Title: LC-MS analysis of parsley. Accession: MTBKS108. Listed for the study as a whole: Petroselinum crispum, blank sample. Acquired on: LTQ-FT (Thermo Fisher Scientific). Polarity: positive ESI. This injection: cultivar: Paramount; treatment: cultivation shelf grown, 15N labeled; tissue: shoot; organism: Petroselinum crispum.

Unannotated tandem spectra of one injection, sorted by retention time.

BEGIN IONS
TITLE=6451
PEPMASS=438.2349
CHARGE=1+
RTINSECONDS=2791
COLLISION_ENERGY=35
395.152 100
411.196 75
355.147 53
312.058 52
406.460 45
307.219 45
369.307 45
378.971 37
423.283 35
333.317 30
END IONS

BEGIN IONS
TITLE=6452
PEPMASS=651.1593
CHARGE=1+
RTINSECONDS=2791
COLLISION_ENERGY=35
271.099 100
519.260 36
433.183 17
565.107 5
END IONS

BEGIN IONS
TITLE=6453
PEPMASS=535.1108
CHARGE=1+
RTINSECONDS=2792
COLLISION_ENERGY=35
287.077 100
449.202 22
517.288 5
491.122 4
END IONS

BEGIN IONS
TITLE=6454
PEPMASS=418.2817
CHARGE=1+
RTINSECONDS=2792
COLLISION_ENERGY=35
399.383 100
374.274 63
373.142 57
403.245 41
387.262 32
400.193 31
404.221 29
168.954 29
391.221 29
211.010 27
END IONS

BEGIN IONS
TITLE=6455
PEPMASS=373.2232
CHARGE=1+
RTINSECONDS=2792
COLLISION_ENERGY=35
212.127 100
211.210 40
194.171 31
135.150 23
193.188 19
188.893 17
321.114 15
356.254 14
302.828 13
136.083 10
END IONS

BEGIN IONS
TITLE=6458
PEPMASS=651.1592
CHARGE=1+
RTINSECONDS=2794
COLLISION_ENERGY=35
271.069 100
433.126 22
519.130 22
END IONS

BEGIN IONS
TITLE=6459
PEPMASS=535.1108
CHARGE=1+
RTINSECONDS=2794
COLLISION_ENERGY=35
287.084 100
449.107 24
517.102 5
491.116 4
END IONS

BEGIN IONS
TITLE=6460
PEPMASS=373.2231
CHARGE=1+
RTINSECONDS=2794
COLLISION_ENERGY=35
212.159 100
211.117 45
193.996 26
136.068 19
356.195 12
176.048 10
174.924 10
189.062 8
303.194 7
312.262 7
END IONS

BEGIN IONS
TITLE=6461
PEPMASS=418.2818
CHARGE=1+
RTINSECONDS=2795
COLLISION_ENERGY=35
374.281 100
391.362 56
404.414 40
400.243 30
390.037 26
284.867 26
251.144 22
305.243 21
313.095 21
362.016 21
END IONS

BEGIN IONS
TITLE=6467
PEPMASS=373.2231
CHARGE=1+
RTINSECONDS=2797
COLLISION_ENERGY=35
356.214 100
212.125 65
210.993 36
303.152 16
353.018 16
329.272 13
311.359 8
110.151 8
334.414 7
357.330 7
END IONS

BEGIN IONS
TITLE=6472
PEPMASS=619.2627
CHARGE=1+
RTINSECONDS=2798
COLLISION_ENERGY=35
339.138 100
321.173 24
END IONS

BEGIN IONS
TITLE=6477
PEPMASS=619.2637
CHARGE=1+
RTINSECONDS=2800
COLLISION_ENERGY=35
339.191 100
321.130 26
END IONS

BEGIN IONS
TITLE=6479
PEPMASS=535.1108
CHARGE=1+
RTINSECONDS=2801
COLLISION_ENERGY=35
287.145 100
288.100 32
449.071 21
450.185 13
491.152 5
517.152 3
END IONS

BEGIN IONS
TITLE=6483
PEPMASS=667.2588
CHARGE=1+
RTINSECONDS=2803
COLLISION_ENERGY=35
649.145 100
287.119 53
535.175 43
271.175 42
519.178 24
619.226 10
605.206 6
581.153 5
635.343 4
631.327 4
END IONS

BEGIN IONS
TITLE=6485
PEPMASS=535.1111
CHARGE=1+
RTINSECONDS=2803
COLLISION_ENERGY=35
287.077 100
288.080 49
449.131 21
450.129 17
492.235 5
491.126 3
517.228 3
END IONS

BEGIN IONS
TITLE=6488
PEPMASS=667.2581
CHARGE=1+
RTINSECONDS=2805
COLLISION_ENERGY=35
649.195 100
271.197 47
535.229 42
287.141 39
519.269 19
619.369 5
623.044 5
605.220 5
581.134 5
635.288 4
END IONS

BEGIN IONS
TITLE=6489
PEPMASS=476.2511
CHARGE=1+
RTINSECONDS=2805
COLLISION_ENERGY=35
458.311 100
228.147 67
459.298 52
417.480 42
467.333 39
325.255 34
448.323 32
175.108 17
261.875 16
152.125 16
END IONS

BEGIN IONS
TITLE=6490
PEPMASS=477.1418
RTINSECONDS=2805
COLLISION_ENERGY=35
459.214 100
271.305 52
229.040 35
441.143 31
295.165 27
253.113 23
241.131 19
423.270 17
337.105 16
433.264 14
END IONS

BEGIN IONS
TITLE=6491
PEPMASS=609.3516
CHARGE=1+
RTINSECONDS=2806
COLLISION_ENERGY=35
591.263 100
361.239 49
447.447 18
271.217 17
562.379 13
343.326 12
555.207 12
277.186 10
573.236 10
301.045 10
END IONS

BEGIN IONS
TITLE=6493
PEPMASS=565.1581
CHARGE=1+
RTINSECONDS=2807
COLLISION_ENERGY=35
271.093 100
433.113 45
403.226 3
END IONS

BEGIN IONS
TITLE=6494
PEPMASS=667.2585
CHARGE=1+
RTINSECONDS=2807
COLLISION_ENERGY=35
649.211 100
271.056 41
287.097 34
535.132 31
519.262 26
648.527 12
605.198 5
619.222 4
623.278 4
581.119 4
END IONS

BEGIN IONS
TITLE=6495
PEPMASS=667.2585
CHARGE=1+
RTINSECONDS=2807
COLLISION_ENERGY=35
650.144 100
649.392 27
536.250 27
272.147 26
271.125 24
288.199 19
520.254 18
287.201 15
519.414 10
620.385 9
END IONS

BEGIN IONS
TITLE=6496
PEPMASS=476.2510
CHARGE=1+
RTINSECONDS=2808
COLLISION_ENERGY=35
458.393 100
228.070 88
247.227 28
175.156 27
328.335 26
411.206 23
449.397 17
466.906 16
220.016 14
318.048 13
END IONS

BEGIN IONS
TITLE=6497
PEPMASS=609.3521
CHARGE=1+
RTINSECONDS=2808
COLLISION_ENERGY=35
591.389 100
361.217 44
565.317 15
537.425 15
573.476 14
547.420 13
343.061 12
277.138 12
483.415 11
433.424 11
END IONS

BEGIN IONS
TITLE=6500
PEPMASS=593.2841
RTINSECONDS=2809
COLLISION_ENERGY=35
575.198 100
549.251 48
445.286 37
427.122 28
332.969 10
518.843 10
511.482 7
297.228 7
521.334 7
578.141 7
END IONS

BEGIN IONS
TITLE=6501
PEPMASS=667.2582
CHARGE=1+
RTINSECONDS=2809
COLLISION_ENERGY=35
650.222 100
272.163 29
520.077 28
649.508 28
271.192 19
536.082 18
287.118 12
288.159 9
504.233 5
END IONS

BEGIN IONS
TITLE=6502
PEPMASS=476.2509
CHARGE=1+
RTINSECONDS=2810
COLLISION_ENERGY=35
228.125 100
458.235 96
459.153 76
416.175 72
374.810 35
404.339 33
328.303 30
272.133 29
394.289 27
325.995 24
END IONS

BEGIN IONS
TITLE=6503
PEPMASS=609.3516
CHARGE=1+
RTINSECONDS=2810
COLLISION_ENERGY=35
591.320 100
565.420 40
447.308 29
361.350 22
581.249 19
307.342 16
343.163 15
265.128 15
433.416 14
547.213 14
END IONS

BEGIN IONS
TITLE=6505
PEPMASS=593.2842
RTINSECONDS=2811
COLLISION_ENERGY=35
575.255 100
445.159 33
427.265 20
576.201 18
526.812 16
549.452 15
568.999 11
574.251 11
460.786 11
573.288 10
END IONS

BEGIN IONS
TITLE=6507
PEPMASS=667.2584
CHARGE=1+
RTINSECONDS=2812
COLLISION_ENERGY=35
650.162 100
272.145 26
649.157 24
520.192 24
271.152 24
536.165 18
287.170 11
288.145 8
535.194 7
620.332 6
END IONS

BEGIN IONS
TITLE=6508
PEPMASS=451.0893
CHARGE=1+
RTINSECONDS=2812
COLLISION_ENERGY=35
203.010 100
433.396 8
273.246 5
231.080 3
END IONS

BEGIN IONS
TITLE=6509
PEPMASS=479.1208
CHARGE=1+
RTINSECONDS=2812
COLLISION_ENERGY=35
317.120 100
461.203 15
END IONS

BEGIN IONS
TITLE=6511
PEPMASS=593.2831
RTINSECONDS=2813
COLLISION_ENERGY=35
575.471 100
445.191 32
519.472 21
427.218 19
570.798 17
339.078 17
461.154 11
479.340 10
291.243 8
584.169 7
END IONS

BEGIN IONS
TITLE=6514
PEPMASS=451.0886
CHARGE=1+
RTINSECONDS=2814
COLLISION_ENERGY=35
203.068 100
433.233 10
273.115 6
231.043 4
423.325 4
END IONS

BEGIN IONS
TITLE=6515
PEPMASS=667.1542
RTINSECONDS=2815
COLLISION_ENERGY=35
649.203 100
271.163 44
519.137 27
648.175 24
287.165 17
535.208 14
605.298 7
581.088 4
604.185 4
563.231 3
END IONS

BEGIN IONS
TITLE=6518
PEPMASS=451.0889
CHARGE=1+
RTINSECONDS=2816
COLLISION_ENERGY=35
202.935 100
433.321 12
273.151 7
231.097 6
391.320 4
423.378 3
432.277 3
299.256 3
END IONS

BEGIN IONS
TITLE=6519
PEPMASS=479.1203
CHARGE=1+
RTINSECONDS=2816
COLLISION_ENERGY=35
317.138 100
461.263 14
447.207 3
END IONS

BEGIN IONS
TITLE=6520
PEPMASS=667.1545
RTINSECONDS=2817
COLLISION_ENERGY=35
649.229 100
271.194 45
648.318 38
519.178 37
287.145 18
535.179 17
604.287 7
605.283 5
563.115 4
580.977 3
END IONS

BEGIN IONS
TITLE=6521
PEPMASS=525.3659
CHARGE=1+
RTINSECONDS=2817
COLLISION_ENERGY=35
507.270 100
481.305 65
478.539 22
493.381 21
371.141 18
339.381 17
479.280 16
508.578 15
205.224 14
326.732 14
END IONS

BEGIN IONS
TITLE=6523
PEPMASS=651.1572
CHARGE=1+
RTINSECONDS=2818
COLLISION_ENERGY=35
271.092 100
519.144 21
433.176 20
END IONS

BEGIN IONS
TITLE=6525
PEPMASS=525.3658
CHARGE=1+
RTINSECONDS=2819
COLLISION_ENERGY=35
507.245 100
371.144 41
481.370 38
363.195 22
489.250 17
516.252 17
493.304 15
327.013 14
399.948 14
500.429 12
END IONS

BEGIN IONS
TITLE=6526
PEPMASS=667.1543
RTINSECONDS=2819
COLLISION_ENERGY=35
649.265 100
271.072 45
519.229 30
648.270 27
287.150 16
535.181 11
605.286 4
604.358 4
END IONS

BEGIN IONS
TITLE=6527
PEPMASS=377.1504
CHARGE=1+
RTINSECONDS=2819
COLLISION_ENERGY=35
345.154 100
359.180 11
END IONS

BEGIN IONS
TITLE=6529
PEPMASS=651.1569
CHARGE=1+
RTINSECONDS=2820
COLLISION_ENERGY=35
271.084 100
519.134 25
433.194 18
END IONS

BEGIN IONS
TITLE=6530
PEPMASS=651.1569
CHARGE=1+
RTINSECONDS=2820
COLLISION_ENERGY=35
271.091 100
519.133 33
433.109 19
565.228 4
END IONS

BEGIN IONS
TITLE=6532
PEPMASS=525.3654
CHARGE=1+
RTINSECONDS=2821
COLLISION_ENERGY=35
507.309 100
481.299 62
339.318 27
493.569 23
516.806 14
478.900 14
335.297 12
277.158 10
508.678 10
497.304 9
END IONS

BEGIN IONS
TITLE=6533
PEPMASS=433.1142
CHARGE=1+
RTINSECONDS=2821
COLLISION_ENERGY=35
271.052 100
END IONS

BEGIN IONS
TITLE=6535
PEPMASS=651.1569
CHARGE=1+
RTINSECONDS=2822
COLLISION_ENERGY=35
271.133 100
519.163 29
433.142 16
END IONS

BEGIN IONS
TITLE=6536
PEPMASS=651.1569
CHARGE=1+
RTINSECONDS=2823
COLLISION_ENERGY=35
271.110 100
519.179 34
433.151 17
565.134 4
END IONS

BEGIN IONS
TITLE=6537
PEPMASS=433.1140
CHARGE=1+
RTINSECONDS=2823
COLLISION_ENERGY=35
271.115 100
END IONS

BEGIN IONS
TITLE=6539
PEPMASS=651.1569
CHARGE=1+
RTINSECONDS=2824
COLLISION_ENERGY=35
271.068 100
272.072 64
273.067 59
521.251 52
435.142 15
520.196 13
434.153 13
635.298 13
519.256 8
433.159 7
END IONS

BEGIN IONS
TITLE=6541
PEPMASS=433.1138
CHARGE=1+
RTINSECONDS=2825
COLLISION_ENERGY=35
271.077 100
END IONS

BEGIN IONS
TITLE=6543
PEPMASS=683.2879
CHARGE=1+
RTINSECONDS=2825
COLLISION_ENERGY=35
525.304 100
647.263 45
651.346 40
665.262 25
524.461 20
526.290 15
650.393 12
633.316 11
646.422 11
664.258 8
END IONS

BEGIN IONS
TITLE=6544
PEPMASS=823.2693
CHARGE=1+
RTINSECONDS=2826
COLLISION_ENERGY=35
779.462 100
805.308 67
804.131 29
557.444 25
791.526 22
737.402 18
484.221 14
746.641 13
790.580 12
324.918 11
END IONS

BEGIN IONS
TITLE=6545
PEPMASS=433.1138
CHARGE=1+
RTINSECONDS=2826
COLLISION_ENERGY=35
271.091 100
272.092 4
END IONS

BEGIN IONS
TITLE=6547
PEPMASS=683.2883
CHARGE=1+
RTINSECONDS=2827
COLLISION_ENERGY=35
525.307 100
647.300 44
651.324 36
665.311 23
524.518 20
526.298 13
633.304 12
650.404 10
646.490 10
664.403 9
END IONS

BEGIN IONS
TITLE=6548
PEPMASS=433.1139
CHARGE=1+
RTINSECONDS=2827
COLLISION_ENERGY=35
271.060 100
END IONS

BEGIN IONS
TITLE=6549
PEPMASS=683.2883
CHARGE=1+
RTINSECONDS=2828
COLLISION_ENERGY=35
525.288 100
647.272 50
651.311 45
665.264 27
633.289 12
526.285 11
652.397 9
648.334 6
467.350 5
493.322 5
END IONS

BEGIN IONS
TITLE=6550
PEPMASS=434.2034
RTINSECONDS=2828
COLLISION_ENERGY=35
272.061 100
271.093 50
END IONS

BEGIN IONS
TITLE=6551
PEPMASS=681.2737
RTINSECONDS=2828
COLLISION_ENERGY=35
525.327 100
523.334 43
524.485 19
649.375 17
301.194 17
663.245 13
522.454 6
541.413 5
493.372 4
645.521 4
END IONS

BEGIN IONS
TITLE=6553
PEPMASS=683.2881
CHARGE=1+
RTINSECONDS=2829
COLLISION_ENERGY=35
525.281 100
647.299 38
651.318 37
665.281 21
524.262 13
633.402 12
526.285 11
646.484 10
664.448 8
650.340 7
END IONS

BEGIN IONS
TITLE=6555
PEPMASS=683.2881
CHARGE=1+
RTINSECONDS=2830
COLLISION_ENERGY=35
525.293 100
647.300 49
651.317 43
665.240 29
633.295 11
467.369 5
615.331 5
493.314 5
511.239 4
526.247 4
END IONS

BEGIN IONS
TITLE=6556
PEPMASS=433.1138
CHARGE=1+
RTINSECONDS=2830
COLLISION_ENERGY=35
271.057 100
END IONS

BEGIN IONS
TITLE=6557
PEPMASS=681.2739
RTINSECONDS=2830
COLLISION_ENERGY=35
525.308 100
523.369 42
301.124 18
649.274 17
524.497 17
663.233 11
522.646 6
541.270 5
645.402 5
493.363 4
END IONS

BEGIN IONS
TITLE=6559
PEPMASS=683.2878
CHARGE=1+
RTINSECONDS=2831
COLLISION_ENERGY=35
525.286 100
647.310 47
651.326 41
665.245 27
633.295 11
467.336 5
493.307 5
526.283 5
511.217 4
615.317 4
END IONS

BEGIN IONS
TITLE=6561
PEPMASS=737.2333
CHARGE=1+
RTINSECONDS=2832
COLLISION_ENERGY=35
271.123 100
433.138 56
575.263 12
579.211 4
705.277 3
END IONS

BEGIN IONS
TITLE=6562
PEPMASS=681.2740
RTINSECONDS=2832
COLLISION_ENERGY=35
525.320 100
523.268 45
301.189 21
524.489 16
649.381 15
663.238 12
541.346 5
463.141 4
645.391 4
493.334 3
END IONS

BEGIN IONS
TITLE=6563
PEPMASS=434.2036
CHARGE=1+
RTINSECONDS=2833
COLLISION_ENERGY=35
272.106 100
271.080 56
END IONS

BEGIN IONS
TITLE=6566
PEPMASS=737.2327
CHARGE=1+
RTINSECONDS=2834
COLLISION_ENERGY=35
271.095 100
433.093 55
575.205 12
579.219 5
578.265 3
705.327 3
END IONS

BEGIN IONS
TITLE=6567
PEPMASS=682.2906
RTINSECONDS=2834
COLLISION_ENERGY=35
525.363 100
524.461 44
523.320 43
650.311 20
301.169 20
646.309 16
649.295 16
526.333 15
663.207 14
664.237 12
END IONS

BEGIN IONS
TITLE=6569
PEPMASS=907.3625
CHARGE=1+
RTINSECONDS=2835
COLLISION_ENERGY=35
333.186 100
721.265 69
791.439 42
889.471 31
819.422 27
585.305 25
611.358 18
763.482 17
263.114 16
539.103 16
END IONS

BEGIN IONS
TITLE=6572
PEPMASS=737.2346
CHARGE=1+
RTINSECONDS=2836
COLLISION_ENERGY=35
271.084 100
433.188 55
575.293 13
579.230 8
705.280 4
END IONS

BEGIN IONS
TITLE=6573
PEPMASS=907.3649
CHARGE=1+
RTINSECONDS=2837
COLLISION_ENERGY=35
333.223 100
721.271 62
791.427 39
819.491 28
889.531 24
585.418 24
720.484 19
611.396 19
888.804 15
763.542 15
END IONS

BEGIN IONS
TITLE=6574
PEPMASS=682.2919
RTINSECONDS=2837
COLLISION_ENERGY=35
525.323 100
524.304 43
523.366 42
650.336 23
646.312 17
526.302 16
301.137 15
649.301 14
664.354 14
663.236 13
END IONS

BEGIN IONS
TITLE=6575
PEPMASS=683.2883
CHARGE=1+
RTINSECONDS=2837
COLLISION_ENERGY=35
527.345 100
526.262 59
649.278 58
653.416 57
667.389 41
652.586 24
635.292 22
525.254 17
648.487 14
666.474 9
END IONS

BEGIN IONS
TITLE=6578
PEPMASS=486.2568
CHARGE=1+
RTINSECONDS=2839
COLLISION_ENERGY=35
338.926 100
321.006 89
468.803 23
162.849 18
320.231 14
338.297 12
468.044 9
292.969 9
145.007 8
302.920 7
END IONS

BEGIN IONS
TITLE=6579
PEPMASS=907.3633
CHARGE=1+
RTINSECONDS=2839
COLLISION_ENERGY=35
333.287 100
721.324 62
791.308 41
889.401 25
819.461 25
585.414 17
609.158 15
611.247 15
393.120 14
469.291 13
END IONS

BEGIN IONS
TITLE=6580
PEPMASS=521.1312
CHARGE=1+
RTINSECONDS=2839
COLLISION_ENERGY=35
273.110 100
503.158 18
272.098 14
271.075 11
315.115 10
485.171 9
381.158 9
297.190 5
339.226 5
152.987 3
END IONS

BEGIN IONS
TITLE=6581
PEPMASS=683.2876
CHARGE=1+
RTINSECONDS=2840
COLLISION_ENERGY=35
527.330 100
653.406 89
526.307 73
649.313 72
667.345 46
525.311 27
652.432 20
635.370 18
658.896 16
617.497 10
END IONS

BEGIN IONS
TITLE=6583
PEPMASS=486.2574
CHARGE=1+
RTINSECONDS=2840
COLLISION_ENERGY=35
338.840 100
320.991 86
468.727 28
162.911 19
320.187 14
293.021 9
302.926 7
144.966 6
END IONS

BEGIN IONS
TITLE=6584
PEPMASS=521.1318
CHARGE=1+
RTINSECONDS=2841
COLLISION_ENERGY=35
273.122 100
503.189 19
272.311 15
315.103 11
485.154 9
271.125 8
381.206 8
297.112 6
339.216 5
153.062 3
END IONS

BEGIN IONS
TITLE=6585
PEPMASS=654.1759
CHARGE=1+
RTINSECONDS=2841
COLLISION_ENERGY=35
522.148 100
521.338 55
272.067 48
271.078 41
273.141 36
520.307 36
274.154 17
405.198 8
519.130 8
406.197 7
END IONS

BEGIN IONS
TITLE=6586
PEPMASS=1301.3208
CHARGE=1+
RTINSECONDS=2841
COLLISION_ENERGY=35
706.349 100
END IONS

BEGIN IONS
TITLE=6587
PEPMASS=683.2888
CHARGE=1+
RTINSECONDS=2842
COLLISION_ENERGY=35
527.324 100
653.344 74
649.405 56
526.369 50
667.332 40
652.247 36
525.248 30
648.586 26
635.457 25
495.331 15
END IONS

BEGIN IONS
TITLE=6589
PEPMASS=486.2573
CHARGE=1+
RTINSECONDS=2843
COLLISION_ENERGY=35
320.827 100
339.040 84
162.912 19
338.376 18
468.814 18
468.106 10
303.092 7
144.942 6
292.917 6
END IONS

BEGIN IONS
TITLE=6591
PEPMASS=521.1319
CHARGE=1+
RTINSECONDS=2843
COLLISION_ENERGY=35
273.047 100
503.120 19
272.092 17
271.105 14
485.059 10
315.188 9
381.145 7
297.172 5
339.213 5
152.989 3
END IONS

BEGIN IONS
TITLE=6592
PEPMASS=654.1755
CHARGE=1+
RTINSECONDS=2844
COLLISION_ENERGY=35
522.152 100
272.146 47
271.151 42
521.272 35
520.263 25
273.179 24
274.175 16
406.271 9
519.388 7
405.237 7
END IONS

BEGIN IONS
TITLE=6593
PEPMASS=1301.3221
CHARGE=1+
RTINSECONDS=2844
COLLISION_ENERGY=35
651.151 100
1210.114 41
1283.732 26
1013.928 23
1169.250 21
1035.480 19
791.990 19
1243.339 18
END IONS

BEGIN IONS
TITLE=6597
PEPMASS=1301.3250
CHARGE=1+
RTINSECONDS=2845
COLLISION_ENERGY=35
1125.699 100
1035.802 85
END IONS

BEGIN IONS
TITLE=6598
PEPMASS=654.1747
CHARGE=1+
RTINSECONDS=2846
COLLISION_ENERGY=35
522.214 100
272.091 55
271.068 47
273.047 40
521.159 38
520.187 34
274.100 27
519.216 8
404.263 5
406.220 5
END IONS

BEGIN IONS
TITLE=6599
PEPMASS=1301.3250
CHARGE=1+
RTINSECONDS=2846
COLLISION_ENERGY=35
651.156 100
519.072 81
652.071 66
520.197 23
783.845 6
1144.233 5
1285.315 5
919.534 4
END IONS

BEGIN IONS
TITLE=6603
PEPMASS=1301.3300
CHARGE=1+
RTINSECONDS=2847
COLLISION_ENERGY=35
1130.406 100
940.521 98
1133.843 85
811.335 80
1266.181 71
END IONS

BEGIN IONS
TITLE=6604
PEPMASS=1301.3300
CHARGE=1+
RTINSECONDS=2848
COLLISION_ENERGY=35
651.026 100
652.238 68
520.340 54
519.015 35
1270.594 18
1169.858 17
784.203 15
648.212 13
1112.407 12
1138.354 11
END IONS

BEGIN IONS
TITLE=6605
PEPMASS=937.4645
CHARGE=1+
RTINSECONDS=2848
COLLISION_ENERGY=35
919.494 100
893.465 93
697.492 69
470.495 53
387.189 53
575.640 48
END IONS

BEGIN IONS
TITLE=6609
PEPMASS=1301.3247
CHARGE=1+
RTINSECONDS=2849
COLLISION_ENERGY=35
652.206 100
651.387 96
1270.271 96
978.324 55
519.250 41
1126.630 38
584.254 31
867.378 31
1284.647 29
END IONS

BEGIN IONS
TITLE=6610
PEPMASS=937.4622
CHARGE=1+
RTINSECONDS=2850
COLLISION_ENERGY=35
584.559 100
919.689 97
705.249 92
477.719 45
END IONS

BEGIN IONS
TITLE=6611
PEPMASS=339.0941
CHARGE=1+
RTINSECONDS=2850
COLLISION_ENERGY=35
219.030 100
321.262 81
295.274 66
320.314 45
303.016 29
244.228 25
237.267 16
163.112 14
178.878 14
235.123 13
END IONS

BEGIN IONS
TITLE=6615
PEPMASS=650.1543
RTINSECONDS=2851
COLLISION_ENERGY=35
622.500 100
484.496 56
618.272 36
632.211 33
576.336 28
604.422 23
END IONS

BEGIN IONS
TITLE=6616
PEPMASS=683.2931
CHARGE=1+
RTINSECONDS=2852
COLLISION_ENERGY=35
525.309 100
651.360 46
647.288 41
665.378 22
633.254 14
524.567 12
650.642 7
467.422 7
493.282 6
646.404 6
END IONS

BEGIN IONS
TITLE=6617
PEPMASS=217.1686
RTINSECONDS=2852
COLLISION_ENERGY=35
199.206 100
202.065 35
189.131 26
174.946 22
END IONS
